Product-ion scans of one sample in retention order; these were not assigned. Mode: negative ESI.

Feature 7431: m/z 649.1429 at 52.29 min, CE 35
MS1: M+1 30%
strong (>30%): 313.1273
medium (5-30%): 607.1669 589.3610 355.0980 605.1876 298.1096 473.4537
weak (<5%): 517.1031 297.0757 299.1499 282.9838 588.2343

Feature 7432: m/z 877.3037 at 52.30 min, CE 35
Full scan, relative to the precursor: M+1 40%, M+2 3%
strong (>30%): 567.2586 309.1052
medium (5-30%): 859.2499 747.2509 568.2952 601.1749 275.1494 748.4099 257.1345
weak (<5%): 860.3661 602.2590 310.1568 291.1569 549.2338

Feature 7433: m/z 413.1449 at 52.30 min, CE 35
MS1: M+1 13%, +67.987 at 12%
strong (>30%): 209.0494
medium (5-30%): 194.0108 179.0887
weak (<5%): 353.1697 371.2210

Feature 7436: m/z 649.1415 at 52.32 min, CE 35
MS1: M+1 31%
strong (>30%): 313.1340
medium (5-30%): 607.2272 355.1882 589.2278 605.3188 298.0417 473.4625
weak (<5%): 297.1627 606.5238 631.2610 604.5128 269.0383 299.2209 516.9504

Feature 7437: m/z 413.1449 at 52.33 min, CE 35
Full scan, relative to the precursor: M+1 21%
strong (>30%): 209.0341
medium (5-30%): 194.1340 179.0817
weak (<5%): 353.2832 371.0472

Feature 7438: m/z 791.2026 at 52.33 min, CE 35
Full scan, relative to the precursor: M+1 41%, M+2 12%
strong (>30%): 747.3819
medium (5-30%): 746.6378
weak (<5%): 547.3032

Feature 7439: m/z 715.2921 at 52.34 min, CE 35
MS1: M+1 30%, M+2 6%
strong (>30%): 567.3333
medium (5-30%): 566.4681 670.4402 697.3298 671.4572
weak (<5%): 696.4590 275.1164 545.3354

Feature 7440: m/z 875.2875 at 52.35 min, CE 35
strong (>30%): 599.3696 745.3972 857.2315 309.1479 831.4064 830.3468
medium (5-30%): 275.2605 567.2635 565.1690 598.5281 744.4865 291.1191 566.2545 257.1177

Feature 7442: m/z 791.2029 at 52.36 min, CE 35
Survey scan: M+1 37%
strong (>30%): 747.1923

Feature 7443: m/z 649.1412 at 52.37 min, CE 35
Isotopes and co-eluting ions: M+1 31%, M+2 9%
strong (>30%): 313.1943 607.1577
medium (5-30%): 589.1996 605.2996 355.1338 298.0938 517.0244 473.4764
weak (<5%): 299.0843 297.0937 283.1471 457.0499 327.1940 603.2517

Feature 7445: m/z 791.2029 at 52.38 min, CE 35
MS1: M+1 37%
strong (>30%): 748.3762 747.2984
weak (<5%): 746.2001

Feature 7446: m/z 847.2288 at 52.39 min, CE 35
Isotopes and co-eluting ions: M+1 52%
strong (>30%): 803.2902
weak (<5%): 801.2758

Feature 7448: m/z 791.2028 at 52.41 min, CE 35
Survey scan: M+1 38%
strong (>30%): 747.2127

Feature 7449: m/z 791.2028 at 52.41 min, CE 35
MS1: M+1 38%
strong (>30%): 747.2913 748.3622
weak (<5%): 746.0816

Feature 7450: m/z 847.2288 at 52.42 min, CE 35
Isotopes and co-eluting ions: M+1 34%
strong (>30%): 803.4079
medium (5-30%): 802.7108

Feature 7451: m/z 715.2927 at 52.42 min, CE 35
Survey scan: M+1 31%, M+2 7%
strong (>30%): 567.2169
medium (5-30%): 697.3141 670.3922 547.2477 671.3452
weak (<5%): 415.3030 271.0430 275.1238 565.3586 653.6521

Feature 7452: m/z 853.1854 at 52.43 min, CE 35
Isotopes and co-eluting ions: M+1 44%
strong (>30%): 809.1967
medium (5-30%): 687.2952
weak (<5%): 834.4160

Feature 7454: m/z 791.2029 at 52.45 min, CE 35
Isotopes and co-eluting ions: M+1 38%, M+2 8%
strong (>30%): 747.2803
medium (5-30%): 748.3331

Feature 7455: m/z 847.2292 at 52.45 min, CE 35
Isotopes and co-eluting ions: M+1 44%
strong (>30%): 803.4523 802.8159

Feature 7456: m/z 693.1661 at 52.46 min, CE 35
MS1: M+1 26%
strong (>30%): 563.3730 649.2807 678.3366
medium (5-30%): 570.8986 315.0994 670.7283 482.9004 535.3411 631.5316 663.4195 668.5896 473.7342 674.3102 648.3644

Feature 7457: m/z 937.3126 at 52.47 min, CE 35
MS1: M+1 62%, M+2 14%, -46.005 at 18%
strong (>30%): 918.7538 368.9283 658.7001 893.2556 561.2108 774.5696 892.5005
medium (5-30%): 849.4261 819.7645 479.4394 831.0206 743.8126 761.5852 775.2191

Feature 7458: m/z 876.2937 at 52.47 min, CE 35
strong (>30%): 599.2276 745.2827 857.3054 858.3871 746.3409
medium (5-30%): 309.1315 600.2437 567.3535 565.1893 274.9722 729.3083 831.3605 813.2695 566.2986

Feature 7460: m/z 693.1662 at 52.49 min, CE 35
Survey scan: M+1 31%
strong (>30%): 563.2254
medium (5-30%): 606.7358 648.9176 498.3184 678.5525 674.4177 422.8889 649.5256 269.2360 647.2242 671.1000 417.1259 661.3784 662.9512

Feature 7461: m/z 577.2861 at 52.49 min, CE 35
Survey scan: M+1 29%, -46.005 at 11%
strong (>30%): 531.3359
medium (5-30%): 283.1564 373.1147 559.4844 533.4657 455.4532 325.2393 268.1692 413.3098 270.2884 355.4410
weak (<5%): 397.4603 284.1088 457.2368

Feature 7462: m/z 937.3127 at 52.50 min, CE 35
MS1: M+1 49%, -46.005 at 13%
strong (>30%): 893.1904 817.4091 849.3531 707.4926 807.8854 918.8161 915.0972 824.5231 831.5812
medium (5-30%): 857.3959 917.5726 731.4379 741.1429 919.6167

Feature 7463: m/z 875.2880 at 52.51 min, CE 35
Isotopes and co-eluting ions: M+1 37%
strong (>30%): 599.2746 857.3123 745.2704 858.4145 309.1201
medium (5-30%): 600.2640 746.4464 567.3415 729.3039 275.1869 831.2517 581.3152 813.3741 421.3303

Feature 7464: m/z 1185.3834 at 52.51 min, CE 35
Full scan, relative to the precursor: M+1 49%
strong (>30%): 855.2377 843.3765 827.3403 395.1236 497.1244 873.4244
medium (5-30%): 725.2767 437.2070 683.2661 485.1416 353.2985 1167.4268 841.3347 665.3748

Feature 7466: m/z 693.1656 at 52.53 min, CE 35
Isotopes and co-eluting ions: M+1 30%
strong (>30%): 563.3796 649.2501 648.2780 498.2660 678.4686 457.1899
medium (5-30%): 497.1007 437.1353 674.6318 539.5042 675.5769 515.3243 662.6009 465.3583

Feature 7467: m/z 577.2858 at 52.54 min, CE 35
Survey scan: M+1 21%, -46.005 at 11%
strong (>30%): 531.3331
medium (5-30%): 282.9611 533.3219 559.3908
weak (<5%): 531.9595 383.2057 335.7015 379.3804 535.4380 397.2206 455.7162 503.3572

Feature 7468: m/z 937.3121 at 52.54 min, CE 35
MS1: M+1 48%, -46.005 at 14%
strong (>30%): 893.6223 901.2374 761.3315 826.8088 889.1509
medium (5-30%): 915.0866 917.5602 850.9600 809.1678 892.2457 627.2272 661.3369 848.2721 919.1271

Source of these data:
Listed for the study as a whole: Petroselinum crispum, blank sample
Acquired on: LTQ-FT (Thermo Fisher Scientific)
Run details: treatment: cultivation shelf grown, 15N labeled; cultivar: Paramount; tissue: root; organism: Petroselinum crispum
Data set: LC-MS analysis of parsley
Accession: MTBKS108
